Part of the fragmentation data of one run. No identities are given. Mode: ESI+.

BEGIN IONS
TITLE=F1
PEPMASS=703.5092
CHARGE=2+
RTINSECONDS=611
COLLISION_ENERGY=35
133.0861 100
173.4584 86
175.0968 9
177.1125 62
199.1255 14
221.1387 37
221.6405 9
251.6653 9
341.3426 18
353.2185 13
397.2441 10
695.4979 9
703.5045 9
740.4681 9
828.5176 10
916.5726 13
1213.8647 10
1248.0955 9
END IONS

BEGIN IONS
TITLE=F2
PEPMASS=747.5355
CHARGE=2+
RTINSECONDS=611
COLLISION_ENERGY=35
131.0705 9
133.0860 100
173.4579 58
177.1124 40
199.1256 14
221.1387 27
229.6527 7
296.3358 6
309.1921 8
341.3425 16
353.2197 8
385.3682 11
656.7515 8
739.0237 10
739.5249 10
747.5422 7
1168.8572 8
1300.9244 7
END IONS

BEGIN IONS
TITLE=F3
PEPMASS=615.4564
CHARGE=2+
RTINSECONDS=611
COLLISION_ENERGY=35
117.0910 16
124.0810 8
133.0860 100
147.3502 11
147.3604 21
173.4543 19
173.4639 27
175.0970 7
177.1124 48
199.1256 12
221.1388 24
239.1508 9
243.1514 8
341.3420 8
598.4636 9
855.5164 8
872.5414 9
1036.7744 10
END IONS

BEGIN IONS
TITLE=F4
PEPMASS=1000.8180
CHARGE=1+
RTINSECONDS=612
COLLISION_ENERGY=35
107.0859 50
111.0918 100
111.1447 40
116.1076 38
119.9129 41
247.0752 70
255.7222 55
268.2959 61
276.8312 64
313.9562 64
331.4105 62
336.2501 83
683.5240 77
END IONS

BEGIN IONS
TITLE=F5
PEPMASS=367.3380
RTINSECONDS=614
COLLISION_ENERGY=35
81.0701 56
95.0855 43
96.1067 34
145.1017 44
147.1176 42
159.1172 60
164.9739 34
175.9230 37
194.8032 36
210.8914 37
345.0865 34
359.0217 37
367.3384 100
END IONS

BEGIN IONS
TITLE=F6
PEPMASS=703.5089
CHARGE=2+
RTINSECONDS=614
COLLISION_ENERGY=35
133.0859 99
173.4567 100
173.4660 27
174.2434 9
177.1122 41
221.1384 29
255.6100 9
262.0702 9
262.0934 9
267.0948 9
283.6503 10
313.8039 10
341.3426 12
428.6063 10
521.5483 11
550.3710 10
619.8270 10
970.7333 11
END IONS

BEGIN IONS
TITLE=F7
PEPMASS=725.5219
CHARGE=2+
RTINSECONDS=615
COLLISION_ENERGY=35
131.0706 9
133.0860 81
155.0998 9
161.1172 9
173.4587 100
177.1123 41
199.1253 13
221.1388 30
309.1908 15
341.3421 11
353.2172 10
385.3672 13
671.1049 9
717.0107 9
717.5083 14
725.5225 18
784.4887 10
1213.8824 12
END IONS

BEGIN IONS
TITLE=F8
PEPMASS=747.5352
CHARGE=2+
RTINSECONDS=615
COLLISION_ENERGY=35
133.0859 98
134.0893 10
173.4599 100
177.1123 50
199.1254 14
200.9889 8
221.1389 25
273.9310 9
309.1922 9
341.3433 16
355.7938 11
467.5475 8
643.5588 8
747.5400 14
1168.8585 9
1169.8533 11
1212.8723 8
1301.9154 9
END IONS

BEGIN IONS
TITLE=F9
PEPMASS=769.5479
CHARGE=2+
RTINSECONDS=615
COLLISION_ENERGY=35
133.0860 89
171.0888 8
173.4538 41
173.4634 100
175.0969 10
177.1123 55
179.5892 8
187.1435 9
221.1384 15
334.8539 8
341.3429 19
372.9340 8
409.3039 8
419.2628 9
761.5341 14
769.5455 22
916.5668 10
1052.8744 9
END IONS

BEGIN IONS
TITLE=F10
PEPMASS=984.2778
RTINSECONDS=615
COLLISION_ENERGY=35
149.0451 28
167.0557 51
225.0434 56
239.0953 55
241.0923 31
299.0625 100
300.0629 77
301.0599 87
355.0715 46
356.0726 29
357.0692 45
359.0298 48
360.0300 37
361.0278 51
430.0910 24
431.0888 53
432.0879 25
505.1082 31
END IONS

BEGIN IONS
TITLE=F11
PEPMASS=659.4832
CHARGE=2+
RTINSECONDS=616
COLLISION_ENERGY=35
117.0910 12
133.0861 100
173.4530 13
173.4616 93
177.1125 33
199.1258 11
206.6587 9
221.1390 19
243.1514 18
282.0658 8
283.1756 11
309.1916 9
310.9322 8
341.3419 17
353.2170 10
579.3921 12
1001.4549 10
1036.7690 11
END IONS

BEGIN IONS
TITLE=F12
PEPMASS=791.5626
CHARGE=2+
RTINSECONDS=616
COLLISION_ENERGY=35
133.0861 68
145.3281 6
173.4597 100
177.1124 41
199.1259 11
220.7799 7
221.1387 14
265.1649 10
282.3281 8
322.5022 7
341.3415 7
396.6069 6
770.8796 6
777.5977 7
923.6353 8
925.6979 8
1181.7338 8
1301.9088 7
END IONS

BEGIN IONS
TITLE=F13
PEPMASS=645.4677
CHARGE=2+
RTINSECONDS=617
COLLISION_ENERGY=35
117.0909 14
133.0860 100
173.4615 77
177.1124 54
199.1257 11
221.1385 26
265.1656 9
313.3122 12
357.3368 8
369.3542 14
459.2797 9
460.2842 8
784.4908 7
811.4971 7
828.5148 11
1008.7472 13
1096.7932 8
1097.7958 7
END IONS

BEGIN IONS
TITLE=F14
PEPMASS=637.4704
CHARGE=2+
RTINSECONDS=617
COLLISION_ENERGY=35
117.0910 16
133.0860 100
173.4597 76
177.1123 71
199.1252 16
221.1386 31
264.2686 30
265.2724 23
283.1754 12
309.1908 16
341.3421 13
385.3687 15
601.6108 12
619.6227 45
740.4663 15
828.5154 14
948.7178 13
1080.8011 12
END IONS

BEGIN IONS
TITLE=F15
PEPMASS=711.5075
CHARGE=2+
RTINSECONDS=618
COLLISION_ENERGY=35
133.0860 100
147.3533 15
147.3630 9
173.4557 24
173.4653 12
175.0968 10
177.1123 49
199.1244 9
221.1387 32
243.1518 9
309.1916 8
313.3107 13
353.2180 9
357.3376 14
711.5062 11
960.5923 11
1048.6439 9
1096.8019 9
END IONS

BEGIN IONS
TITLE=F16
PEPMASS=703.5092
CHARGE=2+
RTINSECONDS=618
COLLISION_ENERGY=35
133.0861 100
134.0896 10
173.4550 43
173.4649 38
177.1124 54
181.7063 9
199.1255 8
221.1387 34
243.1523 12
265.1656 9
283.1762 10
341.3426 17
354.2241 9
520.8898 8
916.5696 9
960.5903 14
987.5962 11
1168.8488 10
END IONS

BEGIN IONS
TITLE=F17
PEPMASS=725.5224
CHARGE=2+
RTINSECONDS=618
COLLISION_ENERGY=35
133.0860 100
161.1175 11
173.4534 19
173.4625 83
177.1124 51
221.1386 22
282.4560 8
309.1912 12
341.3428 16
343.9576 8
594.1628 9
771.2575 10
787.8015 8
916.5657 10
948.7172 10
1080.8011 11
1124.8215 12
1273.1901 9
END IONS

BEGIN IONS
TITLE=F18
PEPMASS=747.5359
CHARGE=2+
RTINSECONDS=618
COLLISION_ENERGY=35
131.0706 6
133.0860 100
173.4555 46
173.4649 30
175.0965 8
177.1123 41
199.1260 7
221.1387 25
265.1649 12
309.1914 12
335.3507 7
341.3417 14
353.2171 7
385.3657 8
426.4008 7
739.5258 13
747.5392 11
1125.8185 10
END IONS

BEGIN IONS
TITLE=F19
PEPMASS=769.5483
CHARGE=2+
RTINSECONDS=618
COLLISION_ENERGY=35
133.0860 100
147.3483 9
147.3584 15
173.4552 20
173.4648 16
177.1124 54
199.1256 17
221.1386 25
341.3424 17
385.3686 15
397.2440 10
761.0334 11
769.5479 14
960.5974 13
1048.6479 10
1213.8732 13
1257.9039 10
1300.9225 9
END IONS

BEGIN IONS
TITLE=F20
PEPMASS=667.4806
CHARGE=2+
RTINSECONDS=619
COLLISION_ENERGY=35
131.0702 8
133.0860 100
173.4558 45
173.4654 21
175.0967 14
177.1124 54
199.1255 10
207.6389 9
221.1387 32
265.1649 8
313.3100 15
353.2184 9
357.3347 9
667.4828 9
811.4870 9
916.5663 12
1052.7657 8
1141.8175 12
END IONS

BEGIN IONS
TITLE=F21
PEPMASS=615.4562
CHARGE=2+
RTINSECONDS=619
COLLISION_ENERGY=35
131.0705 10
133.0860 100
147.3521 12
147.3621 20
173.4621 43
177.1123 55
221.1386 36
265.1647 11
309.1927 12
341.3430 10
598.4615 16
679.4135 16
696.4362 10
723.4429 11
740.4627 13
948.7259 12
949.7261 11
992.7477 10
END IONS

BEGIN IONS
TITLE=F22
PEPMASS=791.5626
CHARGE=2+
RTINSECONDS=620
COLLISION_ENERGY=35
133.0860 100
147.3477 14
147.3576 32
147.3680 15
147.3781 11
173.4618 64
177.1124 33
199.1259 19
221.1387 43
290.0559 10
351.0222 10
385.3710 14
538.5336 10
563.8769 10
683.8611 11
917.2286 10
960.5988 11
1257.9130 14
END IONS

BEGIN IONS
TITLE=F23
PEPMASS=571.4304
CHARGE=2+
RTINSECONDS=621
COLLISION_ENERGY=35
117.0912 10
133.0861 100
173.4588 91
177.1124 50
199.1259 18
221.1390 18
265.1659 9
341.3420 9
371.2292 11
372.2328 16
385.3697 10
428.2612 11
554.4356 12
635.3859 14
679.4120 9
696.4410 11
740.4670 11
784.4897 10
END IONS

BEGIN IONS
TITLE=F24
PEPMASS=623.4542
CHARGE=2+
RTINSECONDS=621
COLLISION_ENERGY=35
117.0912 11
131.0703 8
133.0860 100
147.3487 8
147.3586 17
173.4575 35
177.1123 50
199.1257 10
221.1386 25
265.1652 11
313.3105 19
357.3370 10
767.4640 9
784.4888 9
855.5201 9
872.5482 9
1052.7710 8
1097.8013 9
END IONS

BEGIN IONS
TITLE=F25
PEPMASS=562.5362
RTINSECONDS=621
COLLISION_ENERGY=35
89.0598 5
90.8759 2
133.0859 4
194.2305 1
217.8548 1
302.1157 1
304.8451 1
359.8457 1
420.7791 1
540.9621 1
562.5356 100
END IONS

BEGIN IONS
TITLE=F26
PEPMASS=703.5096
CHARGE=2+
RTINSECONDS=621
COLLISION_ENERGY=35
133.0860 100
147.3466 9
147.3558 21
147.3674 15
147.3758 9
161.1179 9
173.4598 55
177.1123 56
199.1259 10
221.1386 26
309.1907 8
341.3437 12
353.2179 8
385.3687 15
386.6682 9
960.6068 11
1036.7681 9
1212.8737 12
END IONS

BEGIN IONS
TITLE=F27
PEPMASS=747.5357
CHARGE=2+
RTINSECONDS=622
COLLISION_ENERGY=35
131.0705 8
133.0860 100
173.4543 28
173.4636 45
175.0967 9
177.1123 44
199.1254 15
221.1386 21
243.1520 8
251.6651 7
341.3425 19
385.3689 11
739.5253 8
747.5394 16
916.5697 10
960.5958 10
1004.6186 11
1257.9058 8
END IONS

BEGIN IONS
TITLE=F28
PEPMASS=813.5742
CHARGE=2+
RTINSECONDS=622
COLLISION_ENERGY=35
163.7885 8
173.4580 100
177.1124 46
199.1256 10
221.1384 23
341.3425 14
503.3080 9
684.4423 10
742.7667 9
786.4727 9
813.5725 8
961.6852 9
1048.6550 12
1092.6687 10
1169.8579 10
1225.9241 10
1366.8873 10
1478.4685 10
END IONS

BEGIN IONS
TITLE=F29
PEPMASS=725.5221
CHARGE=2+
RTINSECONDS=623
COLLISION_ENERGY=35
131.0704 10
133.0860 100
134.0894 9
173.4590 90
177.1123 46
199.1258 11
221.1389 30
309.1903 9
341.3411 13
353.2201 9
354.2208 7
385.3695 8
717.5114 16
725.5223 19
872.5438 8
943.5633 7
1212.8656 7
1301.9324 8
END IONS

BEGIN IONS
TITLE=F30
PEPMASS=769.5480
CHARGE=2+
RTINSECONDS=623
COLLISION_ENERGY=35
133.0861 100
147.3535 23
147.3629 19
173.4552 32
173.4649 25
177.1124 64
199.1256 21
221.1387 45
230.1536 11
265.1652 11
283.1741 12
309.1905 10
341.3425 26
385.3695 11
761.5351 24
769.5436 13
1048.6564 12
1256.9037 12
END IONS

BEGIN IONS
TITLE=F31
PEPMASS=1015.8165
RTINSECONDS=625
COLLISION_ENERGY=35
100.1120 4
113.0570 3
118.8505 3
138.9004 3
225.7982 4
252.2796 4
499.8222 4
526.5679 6
576.2145 5
604.5383 6
605.5453 6
799.6422 11
916.1539 5
927.7278 20
939.7557 6
956.5215 5
1015.8158 100
END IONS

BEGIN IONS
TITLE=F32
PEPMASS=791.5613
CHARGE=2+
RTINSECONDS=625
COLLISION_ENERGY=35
133.0861 100
173.4534 18
173.4631 45
175.0967 10
177.1124 52
221.1387 28
265.1656 11
283.1745 8
341.3423 14
385.3690 9
774.5670 9
783.0482 11
783.5490 14
960.5983 9
1212.8801 12
1213.8707 9
1257.8990 8
1301.9456 11
END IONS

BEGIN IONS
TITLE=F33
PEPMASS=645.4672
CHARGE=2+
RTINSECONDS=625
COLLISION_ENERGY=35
117.0912 12
131.0706 8
133.0861 100
147.3470 9
147.3571 17
147.3667 9
147.3768 7
173.4583 37
177.1124 42
199.1253 12
221.1389 24
313.3106 14
357.3369 11
636.9595 9
767.4650 9
784.4882 7
828.5171 12
916.5710 7
END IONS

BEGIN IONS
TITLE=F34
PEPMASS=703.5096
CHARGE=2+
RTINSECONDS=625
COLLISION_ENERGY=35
133.0861 100
147.3407 11
147.3507 14
147.3606 25
147.3812 11
147.3888 10
173.4544 15
173.4635 35
177.1124 36
199.1256 10
221.1391 26
243.1523 9
309.1903 11
341.3419 10
534.8093 9
695.4994 12
703.5053 11
827.3176 10
END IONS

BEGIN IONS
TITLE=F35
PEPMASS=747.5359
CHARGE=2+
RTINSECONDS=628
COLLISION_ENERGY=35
131.0703 7
133.0860 100
173.4575 88
173.4667 13
177.1123 51
199.1256 13
207.6394 8
221.1388 28
222.1413 6
229.6520 6
273.4033 7
309.1908 6
341.3425 12
702.6018 9
747.5403 23
1004.6284 11
1168.8566 9
1462.3682 7
END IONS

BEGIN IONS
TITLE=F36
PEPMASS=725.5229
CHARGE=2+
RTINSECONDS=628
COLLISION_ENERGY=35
131.0701 10
133.0860 100
147.3594 20
147.3789 9
173.4610 43
177.1123 53
207.6387 8
221.1386 35
229.6522 9
341.3423 17
385.3688 9
397.2422 8
828.5162 11
960.5933 9
1037.7839 9
1168.8580 9
1256.9054 12
1257.9141 11
END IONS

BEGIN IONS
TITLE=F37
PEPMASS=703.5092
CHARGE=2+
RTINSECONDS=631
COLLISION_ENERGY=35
133.0860 67
154.2141 6
173.4525 14
173.4617 100
177.1123 36
221.1387 16
229.6529 7
341.3422 9
355.7934 7
385.3695 7
431.5388 7
447.2912 7
502.5850 9
556.5353 7
811.4998 8
813.7230 8
1080.8027 10
1298.9446 8
END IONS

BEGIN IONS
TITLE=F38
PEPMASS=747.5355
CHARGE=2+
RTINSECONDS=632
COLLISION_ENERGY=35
133.0860 100
147.3424 12
147.3519 20
147.3632 27
147.3727 15
173.4570 56
173.4666 14
177.1122 43
199.1260 16
221.1394 17
275.4705 11
477.1528 11
505.4738 10
701.6610 10
716.5519 12
739.0240 18
747.5312 13
1048.6453 12
END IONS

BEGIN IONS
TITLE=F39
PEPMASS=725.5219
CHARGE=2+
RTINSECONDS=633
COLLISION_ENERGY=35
131.0703 10
133.0860 100
147.3525 15
147.3624 16
161.1173 8
173.4613 44
177.1122 41
199.1256 17
221.1387 14
341.3422 19
353.2170 8
385.3695 11
531.9214 8
725.5204 13
872.5414 9
960.5910 9
961.6008 9
1080.7955 8
END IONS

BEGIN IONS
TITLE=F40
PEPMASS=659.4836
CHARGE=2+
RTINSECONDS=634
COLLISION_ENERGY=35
117.0910 12
131.0703 7
133.0860 100
146.0939 7
173.4545 30
173.4643 33
175.0966 7
177.1123 45
199.1254 10
221.1387 32
309.1923 8
341.3418 10
353.2178 10
385.3691 10
459.2801 9
650.9678 8
651.4683 8
784.4902 9
END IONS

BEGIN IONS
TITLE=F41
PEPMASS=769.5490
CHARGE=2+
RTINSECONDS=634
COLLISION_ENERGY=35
131.0703 8
133.0860 100
147.3550 16
147.3649 9
173.4629 29
177.1124 56
199.1258 11
221.1388 25
283.1756 10
309.1907 10
341.3426 14
385.3694 16
397.2462 8
769.5480 32
916.5728 10
1168.8510 8
1256.9032 9
1344.9510 8
END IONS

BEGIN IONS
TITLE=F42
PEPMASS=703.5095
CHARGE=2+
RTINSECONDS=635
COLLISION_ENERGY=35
131.0702 8
133.0859 100
134.0891 9
173.4540 22
173.4635 47
177.1123 54
199.1255 16
221.1387 26
243.1514 13
265.1654 10
341.3421 17
385.3679 13
397.2446 8
695.4977 8
872.5458 9
960.5956 9
1168.8541 11
1213.8777 8
END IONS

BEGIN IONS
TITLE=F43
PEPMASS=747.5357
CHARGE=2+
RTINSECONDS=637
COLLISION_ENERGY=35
133.0860 100
147.3530 19
147.3624 10
147.3733 8
173.4621 41
177.1124 49
221.1387 25
251.6652 8
283.1753 9
341.3429 15
385.3688 14
426.6560 8
548.3414 8
739.5234 10
916.5640 11
960.5968 12
1080.7977 8
1130.4574 8
END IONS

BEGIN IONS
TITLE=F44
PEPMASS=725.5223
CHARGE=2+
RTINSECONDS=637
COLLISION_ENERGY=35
133.0860 76
165.4129 6
173.4568 100
173.4661 24
177.1123 22
221.1387 21
236.4857 8
283.1757 10
304.6872 7
321.9695 10
333.4012 8
341.3429 21
380.9553 8
506.3819 8
546.9855 10
652.0710 8
725.5199 8
1080.8125 10
END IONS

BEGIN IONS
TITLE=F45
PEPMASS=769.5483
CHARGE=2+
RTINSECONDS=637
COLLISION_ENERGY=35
133.0860 100
165.5674 11
173.4527 19
173.4622 94
177.1124 62
221.1385 25
265.1670 9
301.6614 9
309.1911 9
341.3423 10
353.2186 13
385.3694 13
474.4805 10
502.9077 9
569.2120 10
761.5353 17
1083.3365 9
1111.5337 10
END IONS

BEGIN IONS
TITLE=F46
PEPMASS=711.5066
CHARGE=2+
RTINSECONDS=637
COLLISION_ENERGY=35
131.0705 12
133.0860 100
173.4552 74
173.4648 56
177.1125 53
221.1387 18
229.6518 11
313.3099 18
353.2176 11
369.3525 31
370.3563 46
397.2450 19
703.4940 11
711.5095 13
972.9798 11
1096.7937 14
1153.5753 10
1277.6714 11
END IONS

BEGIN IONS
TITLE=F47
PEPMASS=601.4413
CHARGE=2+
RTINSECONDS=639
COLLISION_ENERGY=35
117.0910 16
133.0860 100
134.0893 18
147.3449 11
147.3550 20
147.3649 14
147.3747 11
173.4594 55
177.1123 38
221.1387 25
239.1491 8
283.1734 10
293.5528 9
416.2577 9
603.5383 11
680.4160 10
922.6922 9
1191.6917 8
END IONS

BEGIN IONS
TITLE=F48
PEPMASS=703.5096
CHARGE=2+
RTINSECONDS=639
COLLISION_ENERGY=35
131.0704 9
133.0861 100
173.4588 62
177.1124 52
178.1160 12
199.1255 15
221.1386 31
309.1911 15
341.3424 19
353.2174 11
385.3693 13
686.5140 14
695.4965 15
828.5161 9
872.5430 9
916.5600 8
1124.8239 12
1168.8523 8
END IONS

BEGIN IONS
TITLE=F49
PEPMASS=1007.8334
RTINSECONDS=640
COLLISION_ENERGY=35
111.0917 100
167.8317 4
184.7929 5
247.8976 5
254.9619 7
258.7717 5
327.2292 8
421.0372 5
604.5449 10
607.6479 5
823.6460 7
939.7637 25
1007.8223 10
END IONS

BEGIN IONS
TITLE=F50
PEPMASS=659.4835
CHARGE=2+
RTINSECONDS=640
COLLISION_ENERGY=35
117.0910 16
133.0860 100
173.4536 27
173.4631 71
177.1124 38
199.1253 18
221.1386 33
243.1520 16
341.3416 9
353.2165 13
385.3706 9
651.4716 9
784.4856 10
872.5439 9
1036.7782 8
1037.7781 8
1124.8228 8
1293.8350 8
END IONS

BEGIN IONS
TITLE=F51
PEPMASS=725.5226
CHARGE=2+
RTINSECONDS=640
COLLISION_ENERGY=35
133.0860 100
173.4570 64
173.4664 12
177.1123 38
199.1258 12
221.1385 18
229.6518 10
239.1492 8
342.3434 7
353.2184 8
385.3696 9
397.2439 9
717.5093 9
725.5245 10
828.5190 9
916.5688 10
1080.8021 8
1169.8468 7
END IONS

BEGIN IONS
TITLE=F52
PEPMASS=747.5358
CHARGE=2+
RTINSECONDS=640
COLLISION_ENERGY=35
133.0860 100
173.4546 38
173.4644 44
177.1123 53
199.1254 11
221.1387 33
265.1649 16
309.1914 14
341.3428 13
353.2173 8
385.3692 12
739.0232 16
739.5233 13
916.5659 13
961.5979 8
1168.8456 11
1212.8756 9
1256.9019 8
END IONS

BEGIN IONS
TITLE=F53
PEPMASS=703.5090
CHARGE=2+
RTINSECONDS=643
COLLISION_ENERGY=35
133.0859 100
173.4527 12
173.4621 68
177.1123 45
199.1254 13
221.1386 30
309.1911 11
341.3419 12
353.2177 12
686.5157 10
694.9955 10
828.5131 9
916.5737 11
960.5919 9
1037.7734 10
1080.7997 10
1107.7957 9
1124.8221 9
END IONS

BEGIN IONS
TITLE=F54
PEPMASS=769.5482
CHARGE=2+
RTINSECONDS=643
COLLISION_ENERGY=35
131.0705 9
133.0860 100
173.4605 62
177.1123 50
221.1385 32
265.1652 9
283.1755 8
309.1913 14
341.3424 20
353.2170 9
385.3686 8
761.5366 9
769.5477 23
1004.6195 11
1093.6808 8
1136.6990 7
1256.9093 9
1257.9093 8
END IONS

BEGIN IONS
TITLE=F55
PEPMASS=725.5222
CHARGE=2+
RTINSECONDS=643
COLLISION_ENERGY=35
131.0704 12
133.0859 100
147.3568 20
147.3677 10
173.4557 28
173.4647 13
177.1122 48
221.1386 24
221.6406 9
229.6518 15
243.1516 13
303.1224 9
341.3425 19
353.2185 10
385.3690 14
397.2460 9
725.5206 10
1081.8007 13
END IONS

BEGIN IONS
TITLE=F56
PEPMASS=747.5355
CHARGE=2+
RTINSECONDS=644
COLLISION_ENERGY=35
133.0860 100
173.4557 74
173.4650 42
177.1124 57
199.1259 10
221.1382 13
234.8906 9
251.6660 13
262.9144 8
273.6456 8
309.1918 13
341.3428 16
385.3684 12
435.3029 9
661.6808 11
961.9900 10
1130.1129 10
1256.9023 12
END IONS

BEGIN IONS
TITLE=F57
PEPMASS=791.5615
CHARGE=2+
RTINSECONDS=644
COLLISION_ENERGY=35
133.0859 100
173.4557 59
173.4653 31
177.1122 38
199.1254 13
221.1387 28
265.1655 11
283.1753 11
341.3419 14
362.7338 9
385.3678 18
774.5627 9
791.5624 15
914.6390 9
976.0812 9
1169.8528 12
1181.7168 10
1389.9923 10
END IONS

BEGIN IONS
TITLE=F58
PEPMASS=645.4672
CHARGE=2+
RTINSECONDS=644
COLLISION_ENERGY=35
117.0909 9
131.0703 8
133.0860 85
134.0894 7
162.6762 7
173.4596 100
177.1123 35
221.1392 18
265.1658 10
309.1918 11
313.3109 11
357.3380 8
367.5997 7
459.2819 7
767.4633 9
862.5262 7
1008.7342 9
1112.5543 7
END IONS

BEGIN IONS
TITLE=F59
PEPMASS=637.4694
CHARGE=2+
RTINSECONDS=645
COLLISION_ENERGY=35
117.0909 12
131.0702 11
133.0859 100
155.0991 12
173.4541 24
173.4635 46
175.0968 9
177.1123 46
199.1259 7
221.1380 13
265.1645 9
309.1909 7
385.3681 8
625.0941 7
637.4755 7
700.6830 8
844.6553 7
916.5590 8
END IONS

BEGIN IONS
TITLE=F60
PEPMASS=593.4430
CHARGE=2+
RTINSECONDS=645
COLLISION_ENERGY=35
117.0910 17
133.0860 100
173.4621 76
177.1123 63
199.1259 27
221.1388 36
243.1519 12
333.4678 10
341.3419 24
385.3694 11
508.0654 13
635.3853 17
652.4109 12
723.4411 15
828.5126 12
860.6720 10
931.6819 10
1005.3333 10
END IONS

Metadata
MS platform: Obitrap ID-X Tribrid
Run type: pooled QC
Method: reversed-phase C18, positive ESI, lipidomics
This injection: material: Bone
Project: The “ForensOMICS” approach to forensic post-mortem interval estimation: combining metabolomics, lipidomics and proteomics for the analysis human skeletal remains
